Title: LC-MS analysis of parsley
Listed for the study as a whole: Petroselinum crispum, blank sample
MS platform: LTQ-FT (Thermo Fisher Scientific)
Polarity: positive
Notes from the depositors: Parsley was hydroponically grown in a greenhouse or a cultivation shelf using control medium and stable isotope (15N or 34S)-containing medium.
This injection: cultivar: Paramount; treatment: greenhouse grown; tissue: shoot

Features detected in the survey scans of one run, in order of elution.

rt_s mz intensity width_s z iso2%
4552 481.1343 3.6e4 31 - -
4552 736.6518 3.5e4 22 - -
4553 535.1958 1.3e5 17 1 -
4553 477.6060 6.6e4 23 - -
4553 517.1853 4.8e4 17 1 -
4553 525.2311 3.3e4 23 - -
4555 469.2644 3.9e4 21 1 -
4557 220.1686 5.5e4 15 1 -
4557 581.5955 3.7e4 21 - -
4557 526.2030 3.3e4 29 - -
4559 220.1696 7.6e4 15 1 -
4559 581.5987 4.8e4 6 - -
4559 526.2101 4.6e4 11 - -
4559 650.0204 4.5e4 9 - -
4559 613.9097 3.4e4 9 - -
4559 480.4541 3.3e4 6 - -
4559 690.6448 3.1e4 8 - -
4559 552.5207 2.8e4 10 - -
4563 183.0860 4.4e4 30 - -
4565 581.6120 3.8e4 23 - -
4565 650.0340 3.7e4 18 - -
4565 526.2218 3.4e4 10 - -
4565 613.9225 2.9e4 18 - -
4571 607.3473 4.5e4 51 - -
4571 835.4579 3.4e4 15 1 12
4580 425.2383 4.1e4 22 1 13
4582 696.4157 1.2e5 18 1 7
4582 679.3891 7.5e4 18 1 6
4582 183.0859 3.8e4 50 1 -
4584 581.5870 3.0e4 11 - -
4591 221.1727 9.4e4 13 1 -
4593 220.1666 3.5e4 13 - -
4593 581.5698 3.4e4 17 - -
4595 649.9962 3.0e4 22 - -
4601 581.5810 4.1e4 10 - -
4601 526.1910 3.7e4 18 - -
4601 650.0075 3.5e4 12 - -
4603 480.4417 2.9e4 14 - -
4603 526.2078 2.8e4 16 - -
4607 581.6098 3.0e4 18 - -
4609 581.5910 3.9e4 28 - -
4609 183.0861 3.8e4 42 - -
4609 526.2027 3.7e4 28 - -
4609 381.2120 2.9e4 14 1 -
4625 183.0858 4.1e4 70 - -
4631 186.1852 3.4e4 17 1 -
4633 186.1846 2.8e4 15 1 -
4643 372.2229 7.1e4 22 1 7
4643 355.1964 3.1e4 25 1 -
4646 489.2843 5.1e4 27 1 -
4648 1102.5679 1.2e5 18 2 -
4648 599.4091 8.3e4 16 1 8
4648 1103.3201 7.4e4 18 - -
4648 1102.3173 4.8e4 18 - -
4651 183.0863 4.0e4 54 - -
4672 209.1168 5.8e4 8 - -
4674 696.4157 3.3e4 16 1 -
4675 273.1959 1.1e5 20 1 -
4677 506.3319 8.7e4 16 1 -
4679 471.2946 3.5e4 18 1 -
4679 489.3053 3.4e4 18 1 -
4679 650.0050 2.9e4 14 - -
4679 581.5845 2.8e4 12 - -
4681 194.0930 6.9e4 14 - -
4683 210.1201 5.5e4 8 - -
4683 251.1468 4.1e4 8 1 -
4687 650.0269 4.4e4 12 - -
4687 613.9149 3.4e4 16 - -
4687 480.4588 3.3e4 8 - -
4687 736.6969 2.9e4 12 - -
4689 183.0858 3.1e4 28 - -
4691 581.5948 6.2e4 10 - -
4691 650.0170 5.5e4 18 - -
4691 612.6471 4.0e4 37 - -
4691 480.4483 3.8e4 20 - -
4691 736.6830 3.7e4 16 - -
4691 1381.2274 3.6e4 18 - -
4691 690.6417 3.5e4 20 - -
4691 552.5159 3.2e4 8 - -
4691 747.0896 3.2e4 36 - -
4693 843.0979 4.8e4 36 - -
4693 526.2107 4.3e4 14 - -
4693 562.9525 4.3e4 36 - -
4693 964.8268 4.0e4 35 - -
4693 750.2052 4.0e4 36 - -
4693 614.7406 3.8e4 37 - -
4693 516.9741 3.8e4 32 - -
4693 967.4210 3.7e4 37 - -
4693 517.7179 3.6e4 37 - -
4693 1120.6138 3.4e4 30 - -
4693 959.6798 3.2e4 37 - -
4693 560.3224 3.2e4 34 - -
4693 480.4542 3.2e4 14 - -
4693 1127.6381 3.0e4 28 - -
4693 748.6442 2.8e4 34 - -
4693 519.2122 2.8e4 36 1 -
4693 677.0222 2.8e4 36 - -
4695 581.6018 4.3e4 20 - -
4697 581.5892 4.7e4 8 - -
4701 251.1470 6.9e4 14 - -
4701 526.1973 4.8e4 37 - -
4701 962.2466 4.0e4 37 - -
4701 736.6666 3.5e4 18 - -
4701 690.6252 3.3e4 20 - -
4701 552.5049 3.0e4 16 - -
4703 581.5788 5.2e4 16 - -
4703 649.9973 4.5e4 12 - -
4703 480.4364 3.5e4 12 - -
4703 1381.1921 2.9e4 24 - -
4705 526.1895 4.1e4 12 - -
4705 613.8867 2.9e4 6 - -
4709 183.0858 4.0e4 116 - -
4709 251.1474 3.1e4 14 - -
4725 209.1172 4.6e4 46 1 -
4729 739.4179 7.5e4 17 1 10
4729 734.4622 4.6e4 15 1 8
4729 397.1774 3.1e4 19 1 -
4731 381.2034 6.6e4 19 1 -
4734 357.2058 5.0e4 27 1 12
4748 183.0862 4.0e4 124 - -
4750 374.3626 2.9e4 15 1 -
4769 637.3792 7.1e4 19 1 -
4769 493.3369 3.8e4 19 1 -
4769 331.2842 3.4e4 19 1 -
4773 1132.6756 3.4e4 17 1 19
4780 955.5791 3.2e4 17 1 24
4780 478.2833 2.9e4 19 1 -
4816 183.0863 3.5e4 29 - -
4830 467.3628 9.2e4 19 1 6
4832 581.5904 2.8e4 8 - -
4848 583.4140 9.1e4 18 1 9
4859 353.2683 6.6e4 8 - -
4865 497.3105 1.3e5 19 1 3
4865 353.2684 8.0e4 12 1 3
4865 515.3211 5.4e4 21 1 -
4872 327.2316 4.0e4 21 1 -
4876 432.2262 4.1e4 21 1 11
4880 655.3896 3.4e4 21 1 10
4882 672.4158 8.8e4 19 1 6
4882 200.2009 2.7e4 13 1 -
4886 476.2521 1.1e5 21 1 11
4916 1039.6734 5.5e4 15 1 22
4918 520.3283 6.1e4 26 1 -
4918 183.0862 4.2e4 112 1 -
4930 204.1017 3.4e4 9 - -
4934 204.1018 5.2e4 12 - -
4936 532.3476 3.3e4 22 1 -
4938 183.0863 3.5e4 23 - -
4938 327.2711 3.0e4 16 1 -
4938 581.5952 2.9e4 10 - -
4938 526.2063 2.8e4 10 - -
4940 728.2691 2.8e4 21 1 -
4942 517.1852 8.4e4 21 1 -
4942 193.0859 5.0e4 23 1 -
4944 193.0853 3.4e4 32 1 -
4944 487.2969 3.1e4 30 1 -
4944 581.6103 2.7e4 6 - -
4946 204.1017 5.7e4 21 1 -
4949 784.4293 6.3e4 42 1 11
4953 204.1019 4.8e4 10 1 -
4955 246.1852 5.6e4 22 1 -
4959 183.0857 3.5e4 40 - -
4979 288.1230 4.3e4 20 1 -
4981 651.1555 6.2e4 14 1 -
4981 565.1551 3.0e4 10 - -
4985 271.0964 9.0e4 24 1 -
4987 455.2404 6.2e4 30 1 -
4987 882.5361 5.9e4 18 1 11
4987 471.2143 5.0e4 30 1 -
4989 660.3535 3.0e4 18 1 -
4989 433.2506 2.9e4 24 - -
4989 650.0254 2.8e4 12 - -
4991 526.2229 3.5e4 14 - -
4991 581.6136 3.5e4 16 - -
4991 650.0354 3.0e4 28 - -
4993 373.2298 3.0e4 14 1 -
4995 581.5933 4.3e4 26 - -
4995 526.2069 4.1e4 28 - -
4995 613.9050 3.0e4 14 - -
4995 480.4513 2.8e4 12 - -
4997 745.4679 1.1e5 18 1 20
4997 762.4941 7.8e4 20 1 12
4997 411.1932 7.2e4 22 1 -
4997 422.2538 4.8e4 20 1 -
4997 427.2091 3.9e4 24 1 -
4997 393.2036 3.8e4 16 1 21
4997 562.9529 3.2e4 44 - -
4997 614.7414 3.2e4 40 - -
4997 750.2057 3.0e4 42 - -
4999 387.2165 6.8e4 22 1 -
4999 223.0964 5.5e4 24 - -
4999 886.5442 5.3e4 16 1 16
4999 650.0135 3.7e4 14 - -
4999 843.0979 3.7e4 44 - -
4999 967.4231 3.3e4 30 - -
4999 223.0955 3.3e4 20 - -
4999 964.8273 3.2e4 34 - -
4999 962.2456 3.1e4 32 - -
4999 353.2110 2.8e4 26 1 -
5001 581.5857 3.8e4 12 - -
